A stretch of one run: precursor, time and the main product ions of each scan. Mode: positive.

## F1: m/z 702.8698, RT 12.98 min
149.129 21
158.966 106
226.954 999
227.955 59
228.961 29
235.163 27
239.991 27
244.974 21
294.939 66
295.954 28
296.933 26
309.134 24
313.154 21
321.213 22
336.920 25
339.286 65
362.929 188
364.939 20
398.900 24
404.913 20
420.890 20
430.919 63
432.917 26
451.007 22
451.189 32
532.862 29
560.829 24
562.527 24

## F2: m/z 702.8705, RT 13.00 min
90.977 65
130.989 38
158.964 138
226.955 999
227.963 66
242.951 26
279.276 37
294.941 125
295.956 27
299.194 25
335.038 24
336.927 25
339.297 43
340.295 28
362.932 227
363.940 42
364.937 26
374.275 24
404.917 24
427.913 29
430.918 81
431.922 27
445.353 25
498.891 30
502.877 24
641.850 36
670.396 25
678.878 27

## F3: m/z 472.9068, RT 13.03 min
90.973 345
129.988 678
135.002 999
152.013 257
158.962 245
158.979 187
172.118 275
200.953 748
200.994 134
201.963 199
202.997 286
223.093 193
270.979 158
330.883 333
339.171 397
383.303 304
387.190 181
396.162 205
433.161 35
460.076 93
471.319 210
471.380 286

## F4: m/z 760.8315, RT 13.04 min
184.074 513
185.074 170
216.925 461
226.955 881
285.936 150
289.213 144
294.942 161
300.916 161
337.944 164
352.899 386
354.893 325
362.929 999
375.948 150
381.288 164
405.959 181
406.960 204
420.889 446
420.984 173
431.924 170
465.226 155
480.842 170
499.155 181
560.165 144
570.862 155
597.542 170
706.724 202
744.771 161
758.584 288

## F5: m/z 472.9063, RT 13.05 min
129.987 253
132.985 235
135.003 324
150.130 240
158.969 226
190.023 258
200.953 999
201.955 186
202.958 266
202.994 253
203.068 133
213.164 218
226.956 182
231.088 302
242.926 213
243.947 151
267.059 164
270.987 209
271.153 200
273.185 182
284.897 146
330.894 333
345.234 160
351.157 191
384.989 142
418.171 204
470.067 155
470.391 169

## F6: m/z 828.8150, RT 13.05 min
158.963 454
163.075 178
164.152 178
174.939 190
226.955 999
266.961 148
294.946 273
336.939 175
352.897 388
354.945 187
362.930 356
379.917 154
387.300 145
396.923 148
408.047 151
420.885 290
430.929 184
434.907 163
435.912 154
472.895 154
485.909 145
489.240 169
498.885 190
598.812 160
650.866 154
668.810 145
788.530 157
825.978 148

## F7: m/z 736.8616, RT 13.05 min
158.967 260
164.073 221
184.073 170
200.958 244
201.957 174
226.952 805
227.973 194
228.960 170
270.979 174
362.930 310
366.923 166
368.866 213
381.300 232
394.888 178
398.924 310
401.947 170
404.911 225
430.916 999
446.900 170
448.951 170
530.856 356
618.817 170
634.842 205
634.895 403
635.864 182
662.827 209
719.858 174
733.463 174

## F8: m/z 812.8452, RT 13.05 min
150.128 855
151.133 328
158.970 260
184.077 195
208.001 188
226.954 999
227.958 191
270.976 317
297.087 231
336.927 224
362.264 198
362.923 541
371.190 202
404.922 599
430.918 494
449.124 252
469.932 209
472.907 526
473.924 256
474.937 249
476.201 191
537.937 188
540.893 346
608.881 364
673.817 216
676.871 317
809.602 231
810.697 195

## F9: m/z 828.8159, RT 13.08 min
135.121 202
158.966 359
164.015 185
216.925 421
226.951 999
242.927 205
260.944 219
265.967 195
267.092 185
267.967 181
286.906 168
294.940 212
298.915 229
353.104 181
353.917 318
354.898 175
404.917 243
407.090 253
420.885 424
422.888 185
431.915 185
432.971 192
472.899 178
491.947 222
540.882 205
634.064 181
636.838 178
825.573 209

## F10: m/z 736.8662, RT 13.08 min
146.984 170
150.135 248
158.963 613
164.007 177
180.075 177
200.957 446
226.951 999
227.960 326
232.904 213
265.963 188
268.936 170
269.047 177
270.983 369
289.914 248
311.009 177
326.902 191
337.304 205
353.271 202
361.280 184
362.932 698
363.938 181
430.930 170
430.973 230
431.940 177
465.226 283
472.941 174
532.857 174
644.020 198

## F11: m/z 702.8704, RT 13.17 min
90.978 11
148.984 10
158.966 176
184.077 24
200.956 12
226.954 999
226.994 12
227.959 27
228.955 21
242.923 15
294.942 135
295.944 21
339.296 24
362.930 233
363.931 22
430.919 136
431.919 11
432.934 12
434.892 11
498.908 40
502.890 14
509.356 11
544.882 15
561.525 11
566.895 15
634.868 14
654.837 10

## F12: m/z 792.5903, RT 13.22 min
146.997 168
158.966 643
164.004 174
170.199 212
176.937 168
184.078 209
195.152 170
200.952 170
203.002 206
226.954 628
332.959 191
362.930 356
399.318 185
454.862 230
462.872 170
518.860 182
603.545 188
606.546 272
606.870 269
612.787 185
640.741 176
698.715 176
723.365 174
733.520 718
734.526 305
789.173 180
790.553 311
792.592 999

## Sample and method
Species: Homo sapiens
MS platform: maXis
Preparation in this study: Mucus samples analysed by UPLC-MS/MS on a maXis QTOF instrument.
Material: lung mucus (sputum)
Title: CF sinusitis samples
Tags: cystic fibrosis, sinusitis, sputum
